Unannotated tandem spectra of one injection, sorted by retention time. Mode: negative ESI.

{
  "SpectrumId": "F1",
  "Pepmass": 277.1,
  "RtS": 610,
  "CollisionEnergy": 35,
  "mz": [146.5, 148.0, 160.4, 172.3, 180.3, 188.3, 192.5, 193.3, 202.2, 212.2, 213.7, 216.3, 228.4, 232.2, 233.2, 236.5, 256.5, 258.0],
  "rel": [77, 63, 41, 154, 108, 50, 999, 54, 54, 172, 63, 95, 154, 54, 68, 208, 714, 95]
}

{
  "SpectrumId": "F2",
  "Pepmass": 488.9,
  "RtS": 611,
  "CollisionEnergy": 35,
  "mz": [298.3, 304.5, 316.6, 318.2, 320.3, 324.5, 325.3, 340.5, 344.3, 356.5, 368.4, 384.5, 388.4, 408.5, 428.4, 448.4, 468.4, 488.5],
  "rel": [118, 100, 98, 75, 155, 110, 84, 175, 190, 108, 169, 169, 126, 222, 210, 267, 218, 999]
}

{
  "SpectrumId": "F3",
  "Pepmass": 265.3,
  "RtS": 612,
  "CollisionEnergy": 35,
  "mz": [109.3, 110.3, 148.3, 156.4, 160.4, 160.8, 176.3, 178.5, 180.5, 182.6, 184.3, 194.1, 200.5, 204.5, 216.2, 224.4, 244.4, 245.5],
  "rel": [460, 394, 79, 237, 105, 158, 158, 79, 605, 131, 368, 118, 158, 184, 868, 342, 999, 197]
}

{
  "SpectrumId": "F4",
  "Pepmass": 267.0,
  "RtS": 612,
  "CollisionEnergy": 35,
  "mz": [130.3, 154.5, 158.4, 162.2, 168.3, 178.4, 182.6, 184.4, 198.5, 202.4, 204.2, 206.6, 218.5, 222.4, 226.5, 227.5, 237.8, 246.3],
  "rel": [172, 172, 144, 345, 410, 108, 381, 108, 302, 136, 108, 273, 129, 237, 999, 194, 129, 855]
}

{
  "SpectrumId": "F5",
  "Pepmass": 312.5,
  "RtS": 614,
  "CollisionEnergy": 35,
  "mz": [138.3, 189.0, 193.1, 228.5, 252.2, 263.7, 272.2, 273.4, 292.2, 293.2, 312.4],
  "rel": [64, 51, 43, 60, 85, 234, 255, 68, 264, 43, 999]
}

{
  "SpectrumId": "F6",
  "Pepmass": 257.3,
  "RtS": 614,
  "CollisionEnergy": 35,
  "mz": [121.3, 152.8, 154.2, 154.8, 166.5, 188.4, 192.5, 196.4, 197.2, 208.4, 210.3, 212.4, 216.4, 228.4, 236.3, 238.5, 257.3],
  "rel": [46, 61, 963, 64, 75, 36, 107, 999, 143, 193, 239, 153, 253, 36, 332, 271, 96]
}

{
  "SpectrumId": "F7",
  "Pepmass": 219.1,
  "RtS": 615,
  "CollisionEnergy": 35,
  "mz": [154.2, 156.5, 170.3, 171.4, 172.4, 198.3],
  "rel": [102, 106, 36, 148, 999, 59]
}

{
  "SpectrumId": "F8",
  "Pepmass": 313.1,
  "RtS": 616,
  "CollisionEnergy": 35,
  "mz": [120.6, 132.3, 188.4, 196.3, 204.5, 208.6, 216.8, 226.5, 228.6, 232.1, 236.0, 244.0, 252.6, 266.5, 272.5, 276.4, 292.4, 294.5],
  "rel": [120, 130, 220, 120, 470, 839, 90, 110, 170, 430, 180, 230, 260, 250, 640, 180, 999, 160]
}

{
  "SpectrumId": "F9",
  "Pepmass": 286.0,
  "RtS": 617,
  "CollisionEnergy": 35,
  "mz": [112.3, 239.9, 245.3, 265.4],
  "rel": [999, 49, 40, 45]
}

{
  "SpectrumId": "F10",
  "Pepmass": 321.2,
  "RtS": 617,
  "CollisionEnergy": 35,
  "mz": [168.4, 170.4, 192.5, 192.9, 196.1, 216.6, 232.4, 236.3, 240.5, 248.2, 252.2, 254.4, 256.4, 260.5, 274.2, 276.6, 280.2, 300.5],
  "rel": [115, 144, 108, 115, 155, 295, 309, 140, 248, 97, 129, 183, 119, 324, 97, 104, 359, 999]
}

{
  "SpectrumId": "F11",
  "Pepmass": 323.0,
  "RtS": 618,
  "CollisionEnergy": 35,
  "mz": [154.4, 178.4, 190.2, 196.2, 198.4, 214.2, 216.3, 218.4, 222.2, 231.8, 238.6, 242.3, 254.3, 258.6, 259.7, 262.5, 282.2, 302.4],
  "rel": [129, 238, 109, 117, 463, 64, 205, 318, 93, 72, 85, 210, 161, 129, 169, 185, 266, 999]
}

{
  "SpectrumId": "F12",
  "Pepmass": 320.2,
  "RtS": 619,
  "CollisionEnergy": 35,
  "mz": [146.2, 181.5, 183.3, 193.9, 195.4, 213.9, 215.2, 231.6, 235.4, 236.5, 239.4, 249.7, 259.2, 275.2, 279.3, 299.4, 300.2, 320.4],
  "rel": [223, 72, 120, 132, 156, 337, 175, 138, 108, 114, 217, 144, 205, 96, 542, 999, 223, 247]
}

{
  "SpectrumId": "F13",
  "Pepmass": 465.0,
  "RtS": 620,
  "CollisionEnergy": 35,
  "mz": [280.5, 298.2, 300.4, 316.5, 318.6, 320.4, 338.4, 340.5, 344.4, 358.3, 360.5, 364.5, 378.4, 380.5, 384.4, 404.4, 424.4, 444.4],
  "rel": [246, 154, 999, 275, 246, 823, 192, 628, 224, 323, 442, 378, 256, 186, 445, 528, 836, 468]
}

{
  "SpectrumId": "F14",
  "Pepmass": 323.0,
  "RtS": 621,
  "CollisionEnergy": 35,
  "mz": [146.2, 154.4, 178.2, 192.4, 198.3, 214.4, 216.6, 218.3, 230.3, 238.3, 242.3, 254.3, 258.6, 262.4, 278.5, 282.3, 283.9, 302.4],
  "rel": [84, 78, 87, 175, 486, 80, 89, 532, 80, 269, 80, 124, 147, 184, 84, 464, 76, 999]
}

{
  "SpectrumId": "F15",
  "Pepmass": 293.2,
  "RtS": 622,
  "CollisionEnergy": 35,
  "mz": [135.3, 163.7, 164.2, 188.2, 188.8, 191.6, 192.5, 193.1, 208.6, 220.6, 232.2, 235.5, 244.4, 248.6, 252.2, 272.3, 274.4, 293.2],
  "rel": [207, 114, 185, 128, 128, 128, 999, 228, 86, 521, 285, 285, 293, 364, 135, 735, 677, 193]
}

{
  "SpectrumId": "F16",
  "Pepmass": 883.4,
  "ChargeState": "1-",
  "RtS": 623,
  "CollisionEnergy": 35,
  "mz": [152.4, 280.5, 281.1, 302.6, 315.0, 416.6, 439.2, 596.8],
  "rel": [74, 500, 205, 999, 66, 74, 49, 123]
}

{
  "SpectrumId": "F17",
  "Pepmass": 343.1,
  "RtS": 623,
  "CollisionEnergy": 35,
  "mz": [110.6, 199.1, 218.3, 238.5, 240.6, 256.2, 278.8, 282.2, 294.6, 296.5, 298.3, 302.3, 322.1, 323.3],
  "rel": [62, 208, 458, 83, 416, 125, 104, 749, 354, 83, 500, 728, 999, 166]
}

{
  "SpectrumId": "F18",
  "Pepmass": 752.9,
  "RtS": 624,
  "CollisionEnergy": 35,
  "mz": [352.4, 376.4, 416.6, 448.3, 462.6, 464.3, 466.3, 480.3, 504.4, 508.4, 510.4, 568.5, 588.6, 604.7, 652.5, 712.6, 732.7, 752.8],
  "rel": [384, 403, 403, 269, 288, 327, 279, 461, 307, 307, 336, 327, 615, 269, 317, 279, 960, 999]
}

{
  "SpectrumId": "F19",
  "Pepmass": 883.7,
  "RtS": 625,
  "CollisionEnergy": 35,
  "mz": [152.1, 280.6, 302.6, 314.4, 416.7, 434.6, 438.6, 578.9, 596.8, 600.8],
  "rel": [36, 76, 840, 129, 999, 40, 46, 483, 195, 76]
}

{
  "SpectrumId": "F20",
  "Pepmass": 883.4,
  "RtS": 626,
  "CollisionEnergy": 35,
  "mz": [240.6, 280.4, 302.6, 314.5, 416.6, 434.7, 438.6, 578.9, 596.9, 600.8, 883.3],
  "rel": [53, 21, 413, 47, 592, 18, 80, 332, 120, 47, 999]
}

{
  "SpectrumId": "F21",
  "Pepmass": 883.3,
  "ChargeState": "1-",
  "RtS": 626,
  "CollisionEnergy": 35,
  "mz": [152.2, 240.6, 258.5, 280.6, 302.7, 314.6, 416.5, 883.1],
  "rel": [276, 105, 66, 513, 999, 39, 79, 158]
}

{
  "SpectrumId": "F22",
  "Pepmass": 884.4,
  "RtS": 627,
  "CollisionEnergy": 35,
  "mz": [280.6, 297.3, 302.6, 303.7, 314.5, 416.7, 417.6, 438.6, 439.8, 578.7, 579.8, 596.7, 597.9, 601.8, 884.4],
  "rel": [48, 86, 197, 258, 50, 363, 338, 17, 65, 122, 124, 42, 59, 27, 999]
}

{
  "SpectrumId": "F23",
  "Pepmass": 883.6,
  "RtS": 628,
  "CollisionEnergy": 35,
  "mz": [280.7, 302.7, 303.3, 416.7, 578.8, 596.9, 600.9, 883.3],
  "rel": [132, 453, 35, 944, 199, 72, 115, 999]
}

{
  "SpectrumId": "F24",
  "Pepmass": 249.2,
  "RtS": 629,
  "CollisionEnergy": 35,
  "mz": [136.4, 144.4, 154.1, 160.4, 164.3, 176.9, 188.4, 200.5, 204.3, 204.8, 208.4, 220.5, 228.4, 232.8],
  "rel": [242, 198, 198, 220, 99, 110, 362, 154, 99, 121, 286, 318, 999, 165]
}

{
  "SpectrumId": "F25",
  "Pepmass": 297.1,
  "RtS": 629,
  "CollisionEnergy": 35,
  "mz": [112.2, 164.2, 168.4, 172.4, 180.5, 192.4, 194.3, 212.5, 216.4, 230.6, 232.4, 236.6, 248.2, 250.5, 256.6, 268.3, 276.3, 278.5],
  "rel": [198, 73, 242, 242, 250, 176, 183, 176, 198, 118, 500, 323, 198, 103, 999, 162, 837, 198]
}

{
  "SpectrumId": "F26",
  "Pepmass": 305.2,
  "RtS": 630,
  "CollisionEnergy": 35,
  "mz": [154.4, 156.1, 178.5, 180.4, 192.3, 198.3, 200.4, 202.2, 204.3, 216.4, 220.4, 236.3, 240.5, 244.4, 246.4, 256.4, 264.3, 284.4],
  "rel": [276, 165, 218, 475, 199, 287, 195, 138, 115, 398, 674, 149, 276, 559, 161, 168, 999, 701]
}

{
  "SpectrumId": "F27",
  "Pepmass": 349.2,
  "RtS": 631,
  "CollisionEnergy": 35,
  "mz": [144.6, 184.4, 204.3, 216.2, 220.1, 226.2, 244.3, 264.5, 268.3, 280.3, 284.4, 288.4, 294.1, 300.5, 304.2, 308.4, 328.5, 330.7],
  "rel": [58, 58, 78, 120, 71, 88, 246, 159, 152, 230, 136, 94, 81, 104, 81, 561, 999, 78]
}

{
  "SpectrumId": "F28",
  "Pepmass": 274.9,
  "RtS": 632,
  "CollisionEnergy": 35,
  "mz": [140.2, 142.1, 160.4, 170.3, 186.3, 190.4, 194.5, 206.4, 208.7, 210.7, 214.1, 226.5, 230.4, 232.3, 234.5, 254.4, 256.5, 275.3],
  "rel": [172, 114, 128, 291, 145, 246, 348, 365, 119, 145, 242, 216, 392, 920, 550, 999, 172, 154]
}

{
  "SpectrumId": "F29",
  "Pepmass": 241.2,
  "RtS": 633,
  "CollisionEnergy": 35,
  "mz": [116.3, 130.2, 132.3, 133.0, 136.1, 154.3, 155.5, 156.2, 158.5, 160.4, 172.3, 180.7, 182.3, 192.4, 196.4, 200.2, 220.5, 222.5],
  "rel": [254, 135, 796, 119, 169, 999, 85, 415, 195, 228, 195, 330, 203, 423, 948, 85, 880, 135]
}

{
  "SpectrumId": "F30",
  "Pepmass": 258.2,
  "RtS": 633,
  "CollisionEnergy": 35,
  "mz": [153.4, 154.4, 155.3, 196.3, 197.4, 211.6, 217.6, 237.4, 239.4, 258.5],
  "rel": [83, 204, 484, 76, 999, 407, 172, 108, 140, 51]
}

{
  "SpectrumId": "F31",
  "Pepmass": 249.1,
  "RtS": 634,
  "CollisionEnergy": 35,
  "mz": [112.4, 115.9, 162.3, 164.2, 178.2, 200.2, 204.2, 208.2, 208.8, 220.3, 228.4],
  "rel": [118, 212, 82, 106, 129, 247, 71, 47, 59, 176, 999]
}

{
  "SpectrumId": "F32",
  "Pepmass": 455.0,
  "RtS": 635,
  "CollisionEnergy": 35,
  "mz": [244.8, 290.4, 304.4, 308.4, 310.4, 326.5, 328.4, 330.5, 334.4, 350.5, 354.4, 366.3, 374.5, 394.4, 408.8, 414.4, 434.4, 436.4],
  "rel": [184, 289, 272, 228, 631, 342, 337, 754, 526, 241, 285, 311, 837, 999, 294, 797, 890, 219]
}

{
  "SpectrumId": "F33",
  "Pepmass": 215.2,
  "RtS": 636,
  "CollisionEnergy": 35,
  "mz": [154.3, 155.3, 156.4, 157.7, 194.4, 196.1],
  "rel": [411, 411, 999, 99, 87, 53]
}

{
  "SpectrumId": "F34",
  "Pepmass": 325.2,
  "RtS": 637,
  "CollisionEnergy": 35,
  "mz": [196.4, 204.4, 208.4, 216.4, 218.5, 220.5, 236.3, 240.5, 244.3, 256.5, 260.3, 262.6, 264.5, 276.3, 280.6, 284.5, 304.4, 306.4],
  "rel": [43, 54, 59, 124, 78, 105, 49, 70, 84, 41, 48, 41, 106, 48, 62, 195, 999, 73]
}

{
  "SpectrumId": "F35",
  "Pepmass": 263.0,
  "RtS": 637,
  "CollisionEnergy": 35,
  "mz": [164.8, 166.4, 178.3, 182.2, 194.4, 198.3, 202.6, 214.2, 216.4, 218.2, 222.6, 223.1, 242.4],
  "rel": [75, 113, 63, 33, 176, 46, 150, 322, 42, 54, 364, 59, 999]
}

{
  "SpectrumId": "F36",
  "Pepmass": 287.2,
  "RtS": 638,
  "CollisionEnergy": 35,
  "mz": [112.3, 116.4, 132.4, 154.5, 158.2, 162.2, 178.0, 182.4, 202.2, 206.3, 222.3, 232.3, 238.5, 240.5, 246.4, 266.3],
  "rel": [107, 139, 999, 55, 42, 39, 44, 141, 42, 55, 55, 283, 35, 150, 134, 246]
}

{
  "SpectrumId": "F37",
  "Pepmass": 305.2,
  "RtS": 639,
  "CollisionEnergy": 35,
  "mz": [154.3, 160.4, 180.5, 192.6, 194.8, 196.2, 198.4, 200.4, 216.4, 220.2, 224.5, 240.4, 244.5, 256.3, 258.6, 264.3, 284.4, 305.2],
  "rel": [674, 182, 325, 159, 159, 151, 603, 214, 515, 563, 293, 666, 999, 159, 206, 872, 801, 246]
}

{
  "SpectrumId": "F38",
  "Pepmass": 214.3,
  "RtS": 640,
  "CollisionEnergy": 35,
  "mz": [130.3, 155.4, 156.4],
  "rel": [52, 999, 116]
}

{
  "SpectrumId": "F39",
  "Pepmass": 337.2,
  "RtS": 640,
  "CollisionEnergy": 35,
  "mz": [116.3, 118.6, 162.7, 180.3, 186.3, 192.5, 198.5, 204.3, 210.1, 212.5, 232.3, 248.4, 252.4, 276.5, 296.2, 298.2, 308.6, 316.5],
  "rel": [82, 86, 74, 78, 78, 222, 103, 239, 53, 103, 300, 103, 119, 156, 185, 70, 66, 999]
}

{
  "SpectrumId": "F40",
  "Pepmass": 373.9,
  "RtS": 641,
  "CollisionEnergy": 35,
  "mz": [100.1, 171.7, 180.7, 200.3, 237.4, 239.2, 249.4, 269.4, 287.5, 293.4, 309.6, 313.5, 314.2, 325.3, 333.4, 353.4, 355.4, 357.2],
  "rel": [193, 233, 76, 152, 91, 198, 157, 147, 117, 147, 137, 375, 96, 76, 477, 999, 76, 81]
}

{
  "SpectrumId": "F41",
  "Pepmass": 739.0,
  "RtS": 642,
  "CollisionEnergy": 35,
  "mz": [336.6, 342.4, 406.5, 426.6, 428.5, 434.4, 444.6, 470.5, 474.5, 494.6, 514.4, 524.4, 530.7, 554.7, 571.2, 632.6, 718.7, 738.7],
  "rel": [420, 719, 959, 460, 380, 599, 539, 400, 919, 480, 639, 639, 460, 639, 719, 400, 679, 999]
}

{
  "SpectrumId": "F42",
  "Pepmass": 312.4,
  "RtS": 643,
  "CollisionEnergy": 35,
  "mz": [138.2, 180.4, 182.9, 188.4, 208.5, 224.1, 225.3, 228.5, 231.6, 232.3, 244.4, 252.3, 263.3, 264.5, 272.3, 292.4, 294.0, 312.4],
  "rel": [232, 61, 66, 66, 203, 48, 74, 166, 79, 72, 96, 50, 57, 66, 105, 138, 74, 999]
}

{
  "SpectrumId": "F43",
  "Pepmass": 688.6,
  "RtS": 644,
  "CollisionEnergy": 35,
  "mz": [226.6, 252.6, 330.6, 366.2, 378.5, 396.7, 430.3, 432.6, 440.5, 464.3, 472.8, 477.8, 484.5, 548.6, 564.6, 588.5, 628.6, 688.4],
  "rel": [855, 912, 144, 109, 179, 109, 126, 122, 135, 109, 999, 192, 157, 166, 126, 231, 161, 545]
}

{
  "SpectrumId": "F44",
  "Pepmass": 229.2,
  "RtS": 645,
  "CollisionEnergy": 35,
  "mz": [116.4, 124.5, 132.3, 138.4, 142.3, 160.8, 164.7, 166.4, 168.2, 178.2, 179.0, 180.3, 182.3, 184.4, 188.2, 200.4, 208.3],
  "rel": [129, 158, 99, 89, 79, 79, 178, 356, 178, 59, 59, 514, 247, 317, 544, 762, 999]
}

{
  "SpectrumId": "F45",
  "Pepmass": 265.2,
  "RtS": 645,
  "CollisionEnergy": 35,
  "mz": [109.2, 110.5, 112.2, 132.4, 136.4, 160.5, 172.2, 178.4, 180.5, 194.5, 196.3, 204.4, 216.3, 220.5, 224.3, 236.2, 244.3, 246.0],
  "rel": [310, 190, 141, 148, 317, 197, 56, 113, 352, 113, 296, 246, 120, 183, 640, 84, 999, 183]
}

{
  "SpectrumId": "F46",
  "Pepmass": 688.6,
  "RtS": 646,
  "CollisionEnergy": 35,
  "mz": [226.6, 252.7, 254.6, 396.6, 444.4, 451.7, 462.5, 472.9, 477.7, 484.6, 502.4, 528.5, 588.6, 604.7, 628.5, 669.0, 688.2, 688.8],
  "rel": [903, 999, 190, 127, 293, 143, 214, 483, 238, 293, 388, 277, 325, 166, 380, 190, 372, 261]
}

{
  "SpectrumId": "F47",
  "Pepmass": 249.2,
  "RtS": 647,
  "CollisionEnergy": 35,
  "mz": [116.4, 130.0, 136.4, 160.3, 178.3, 184.2, 188.4, 190.1, 204.3, 208.2, 220.6, 228.3],
  "rel": [73, 57, 122, 114, 97, 32, 252, 49, 187, 179, 114, 999]
}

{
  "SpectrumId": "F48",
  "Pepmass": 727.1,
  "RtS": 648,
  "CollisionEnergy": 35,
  "mz": [358.5, 360.5, 392.4, 394.2, 466.8, 468.5, 496.3, 500.5, 518.5, 540.6, 548.5, 562.5, 574.5, 580.4, 646.3, 666.8, 686.6, 726.7],
  "rel": [319, 468, 383, 255, 446, 319, 425, 340, 276, 425, 298, 999, 276, 701, 340, 425, 595, 595]
}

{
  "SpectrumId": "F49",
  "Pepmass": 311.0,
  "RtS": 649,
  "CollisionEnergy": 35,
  "mz": [138.4, 158.4, 162.5, 166.3, 178.6, 186.2, 190.3, 192.1, 222.3, 226.5, 230.3, 242.4, 246.4, 250.5, 270.4, 274.3, 290.3, 292.3],
  "rel": [124, 161, 279, 134, 172, 134, 220, 172, 247, 247, 199, 231, 124, 644, 795, 956, 999, 752]
}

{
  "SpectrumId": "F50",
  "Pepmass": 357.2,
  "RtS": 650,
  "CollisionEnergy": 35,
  "mz": [180.2, 202.6, 204.6, 228.5, 232.3, 248.3, 252.4, 266.4, 268.2, 276.4, 292.3, 296.3, 298.2, 310.7, 312.5, 316.5, 336.4, 338.5],
  "rel": [75, 77, 73, 80, 138, 155, 86, 77, 98, 92, 201, 201, 132, 188, 96, 999, 961, 71]
}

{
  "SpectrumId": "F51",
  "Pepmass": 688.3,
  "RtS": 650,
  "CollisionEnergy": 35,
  "mz": [226.5, 252.7, 254.6, 348.5, 350.6, 450.1, 451.7, 472.6, 477.7, 483.3, 485.1, 486.9, 567.6, 581.8, 588.6, 614.0, 641.9, 688.1],
  "rel": [999, 527, 125, 76, 187, 104, 132, 319, 187, 201, 69, 97, 97, 229, 83, 83, 83, 590]
}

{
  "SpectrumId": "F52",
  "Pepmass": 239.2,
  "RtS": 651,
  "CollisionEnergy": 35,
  "mz": [126.2, 134.2, 136.4, 150.3, 152.3, 154.4, 168.5, 170.4, 174.2, 178.3, 178.8, 190.5, 193.2, 194.4, 195.4, 196.4, 198.3, 218.4],
  "rel": [158, 193, 123, 140, 123, 999, 184, 245, 96, 359, 88, 263, 70, 718, 166, 280, 683, 429]
}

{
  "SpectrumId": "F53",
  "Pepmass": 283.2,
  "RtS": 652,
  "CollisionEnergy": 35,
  "mz": [158.4, 166.8, 174.5, 178.3, 194.6, 198.4, 209.8, 214.6, 216.2, 216.7, 218.4, 222.2, 225.0, 238.4, 242.4, 254.3, 262.4, 264.1],
  "rel": [291, 330, 126, 330, 378, 181, 173, 134, 456, 87, 244, 409, 212, 236, 976, 212, 999, 157]
}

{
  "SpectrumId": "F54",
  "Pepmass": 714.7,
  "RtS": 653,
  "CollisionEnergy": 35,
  "mz": [252.7, 300.7, 350.5, 380.4, 406.4, 418.4, 434.3, 454.5, 462.5, 470.4, 478.3, 490.5, 492.6, 510.5, 520.7, 534.6, 694.7, 714.7],
  "rel": [999, 126, 126, 179, 168, 184, 116, 168, 116, 126, 368, 394, 142, 194, 258, 121, 252, 699]
}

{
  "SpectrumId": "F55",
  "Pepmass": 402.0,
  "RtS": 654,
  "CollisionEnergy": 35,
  "mz": [183.7, 229.3, 247.5, 257.4, 297.3, 301.4, 302.5, 303.4, 313.6, 317.6, 319.6, 321.4, 333.4, 341.5, 355.5, 361.5, 373.3, 381.5],
  "rel": [176, 314, 142, 219, 281, 376, 136, 176, 253, 385, 154, 370, 136, 854, 126, 799, 188, 999]
}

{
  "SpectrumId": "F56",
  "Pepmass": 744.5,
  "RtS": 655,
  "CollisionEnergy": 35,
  "mz": [328.5, 384.3, 412.5, 416.3, 458.2, 462.7, 474.6, 476.5, 491.5, 500.6, 560.4, 580.4, 600.6, 604.7, 664.8, 724.9, 726.9, 744.7],
  "rel": [227, 227, 340, 431, 783, 352, 261, 204, 272, 261, 204, 272, 568, 568, 227, 500, 295, 999]
}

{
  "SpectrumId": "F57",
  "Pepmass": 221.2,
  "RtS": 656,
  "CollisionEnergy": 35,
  "mz": [104.4, 112.7, 116.3, 124.4, 127.9, 136.2, 152.3, 154.2, 156.1, 160.5, 162.4, 172.4, 174.6, 176.4, 180.3, 192.4, 200.3],
  "rel": [160, 132, 217, 189, 85, 721, 104, 999, 316, 245, 104, 292, 189, 481, 613, 288, 518]
}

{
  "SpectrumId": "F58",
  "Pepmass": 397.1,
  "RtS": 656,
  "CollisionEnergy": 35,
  "mz": [232.4, 240.4, 244.4, 252.5, 254.3, 272.3, 292.4, 296.3, 308.4, 312.6, 316.5, 328.4, 332.5, 336.6, 356.4, 357.5, 376.4, 378.5],
  "rel": [126, 110, 113, 179, 87, 106, 122, 124, 154, 186, 540, 225, 163, 489, 974, 103, 999, 110]
}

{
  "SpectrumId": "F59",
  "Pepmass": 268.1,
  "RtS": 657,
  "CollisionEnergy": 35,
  "mz": [163.6, 171.6, 174.3, 179.3, 183.2, 186.4, 195.3, 199.5, 208.2, 223.6, 224.0, 227.6, 240.5],
  "rel": [638, 999, 426, 458, 606, 377, 246, 737, 49, 573, 491, 246, 524]
}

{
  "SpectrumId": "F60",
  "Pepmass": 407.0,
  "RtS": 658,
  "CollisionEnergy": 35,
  "mz": [216.4, 238.4, 292.4, 298.4, 300.3, 302.5, 306.3, 316.6, 318.5, 322.8, 326.6, 338.5, 342.6, 346.4, 360.6, 366.5, 386.4, 388.4],
  "rel": [104, 111, 195, 257, 430, 238, 224, 104, 179, 107, 387, 120, 140, 342, 101, 696, 999, 143]
}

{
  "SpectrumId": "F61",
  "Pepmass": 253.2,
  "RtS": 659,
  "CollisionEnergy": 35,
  "mz": [120.1, 122.5, 144.4, 148.3, 164.4, 168.2, 168.5, 183.4, 188.3, 192.2, 204.4, 206.4, 208.2, 212.2, 214.6, 224.3, 232.4, 234.4],
  "rel": [154, 191, 132, 59, 191, 132, 279, 88, 235, 184, 646, 110, 154, 66, 59, 184, 999, 264]
}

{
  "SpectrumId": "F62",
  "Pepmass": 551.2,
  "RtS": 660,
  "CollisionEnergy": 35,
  "mz": [298.3, 314.7, 328.6, 342.3, 346.5, 364.5, 366.5, 370.6, 384.6, 386.5, 406.4, 408.5, 450.4, 466.4, 470.5, 490.5, 510.5, 530.6],
  "rel": [286, 194, 227, 302, 999, 308, 945, 205, 373, 535, 378, 286, 599, 238, 486, 578, 497, 464]
}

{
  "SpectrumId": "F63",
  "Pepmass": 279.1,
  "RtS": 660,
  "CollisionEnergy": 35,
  "mz": [132.4, 146.3, 170.5, 174.3, 192.4, 194.5, 210.0, 214.1, 218.1, 229.8, 230.4, 232.3, 232.9, 233.6, 234.5, 238.4, 250.6, 258.4],
  "rel": [61, 130, 61, 52, 347, 278, 35, 417, 52, 52, 182, 434, 104, 35, 35, 530, 69, 999]
}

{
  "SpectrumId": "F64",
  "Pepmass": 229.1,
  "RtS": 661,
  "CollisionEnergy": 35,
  "mz": [100.1, 112.4, 120.3, 138.3, 140.3, 144.4, 160.4, 164.9, 166.3, 180.3, 182.3, 184.4, 185.4, 188.4, 200.4, 208.3, 210.4, 229.2],
  "rel": [65, 104, 130, 97, 240, 156, 513, 78, 383, 247, 110, 305, 117, 895, 123, 999, 240, 298]
}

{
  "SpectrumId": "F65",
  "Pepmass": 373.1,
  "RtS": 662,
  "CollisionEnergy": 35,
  "mz": [216.4, 228.4, 244.3, 246.6, 248.4, 268.3, 272.3, 288.4, 304.6, 306.2, 308.5, 312.5, 324.5, 326.6, 328.4, 332.4, 352.4, 354.3],
  "rel": [128, 637, 168, 135, 999, 283, 165, 154, 264, 144, 203, 834, 161, 135, 215, 968, 813, 260]
}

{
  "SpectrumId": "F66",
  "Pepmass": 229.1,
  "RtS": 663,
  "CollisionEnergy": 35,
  "mz": [108.3, 140.7, 142.3, 160.2, 160.7, 164.5, 166.5, 168.3, 180.3, 182.3, 184.6, 188.4, 192.2, 207.8, 208.4, 210.5],
  "rel": [89, 89, 232, 107, 178, 607, 214, 250, 642, 268, 321, 999, 54, 214, 589, 392]
}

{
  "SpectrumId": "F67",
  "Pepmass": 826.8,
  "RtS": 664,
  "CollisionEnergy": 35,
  "mz": [304.6, 328.1, 340.3, 356.8, 392.2, 410.3, 436.4, 450.4, 478.3, 510.4, 538.7, 596.6, 602.6, 622.6, 686.8, 726.6, 786.7, 806.8],
  "rel": [648, 486, 594, 999, 486, 891, 567, 675, 621, 486, 567, 648, 729, 567, 675, 486, 702, 999]
}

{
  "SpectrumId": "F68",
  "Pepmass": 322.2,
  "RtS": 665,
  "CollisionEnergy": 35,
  "mz": [171.5, 174.4, 177.6, 195.9, 197.4, 213.6, 217.4, 233.3, 235.7, 237.4, 241.3, 243.1, 257.4, 261.4, 274.3, 275.3, 281.4, 301.4],
  "rel": [204, 143, 213, 134, 273, 278, 287, 194, 139, 430, 250, 157, 166, 472, 166, 199, 518, 999]
}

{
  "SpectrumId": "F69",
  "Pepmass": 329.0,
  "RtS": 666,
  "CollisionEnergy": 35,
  "mz": [132.2, 174.4, 176.4, 180.7, 184.4, 210.4, 224.4, 228.3, 240.2, 244.3, 260.4, 268.4, 274.4, 280.0, 282.6, 284.5, 288.3, 308.4],
  "rel": [186, 86, 104, 149, 75, 89, 119, 89, 216, 183, 86, 265, 101, 101, 108, 75, 477, 999]
}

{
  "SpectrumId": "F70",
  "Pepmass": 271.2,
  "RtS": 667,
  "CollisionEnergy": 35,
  "mz": [108.6, 116.1, 146.3, 154.4, 172.6, 182.1, 184.5, 186.3, 190.4, 204.1, 206.2, 208.2, 210.4, 212.6, 222.3, 224.5, 230.3, 250.3],
  "rel": [200, 200, 187, 400, 320, 586, 373, 640, 999, 906, 586, 560, 613, 240, 347, 160, 253, 440]
}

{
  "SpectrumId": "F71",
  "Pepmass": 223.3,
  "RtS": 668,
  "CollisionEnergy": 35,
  "mz": [106.2, 116.3, 120.4, 152.4, 154.3, 155.1, 156.4, 158.3, 158.9, 162.4, 166.2, 174.4, 178.6, 182.3, 194.5, 202.4, 204.5, 223.3],
  "rel": [82, 152, 47, 94, 273, 156, 121, 371, 86, 129, 78, 55, 199, 999, 347, 811, 117, 265]
}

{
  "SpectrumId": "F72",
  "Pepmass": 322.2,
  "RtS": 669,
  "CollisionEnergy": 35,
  "mz": [147.5, 195.5, 197.4, 198.1, 207.7, 213.2, 219.3, 233.5, 237.3, 238.1, 241.6, 253.5, 261.3, 275.4, 281.4, 301.4, 303.4, 304.4],
  "rel": [130, 81, 163, 97, 171, 97, 81, 122, 130, 276, 65, 122, 97, 114, 439, 999, 138, 97]
}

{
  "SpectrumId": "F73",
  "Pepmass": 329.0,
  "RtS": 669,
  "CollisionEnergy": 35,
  "mz": [112.4, 174.5, 180.6, 184.3, 204.4, 220.5, 222.3, 224.4, 240.4, 244.4, 248.5, 260.4, 268.3, 280.4, 282.6, 288.5, 308.4, 329.3],
  "rel": [90, 237, 135, 107, 222, 150, 155, 289, 102, 252, 272, 92, 612, 115, 222, 399, 999, 387]
}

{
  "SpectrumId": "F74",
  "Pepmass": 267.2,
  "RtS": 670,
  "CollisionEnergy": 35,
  "mz": [116.2, 130.1, 140.3, 154.2, 178.1, 178.5, 180.6, 188.5, 198.4, 202.3, 206.3, 208.6, 216.1, 218.2, 222.5, 226.3, 238.4, 246.5],
  "rel": [340, 319, 181, 191, 383, 106, 128, 159, 319, 319, 627, 202, 298, 362, 170, 999, 128, 521]
}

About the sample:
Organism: Mus musculus
MS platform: ABI Sciex 5500 QTrap
Time: embryonic day 18.5
Material: embryonic eye lens
Genotype: wild type
Method: EMS with IDA, negative mode, C18
Sample: chromatography: Reversed phase; Thermo Accucore C18 (100 x 4.6mm, 2um); sample source: Eye lens tissue
Data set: Deficiency in glutathione peroxidase 4 (GPX4) results in abnormal lens development and newborn cataract
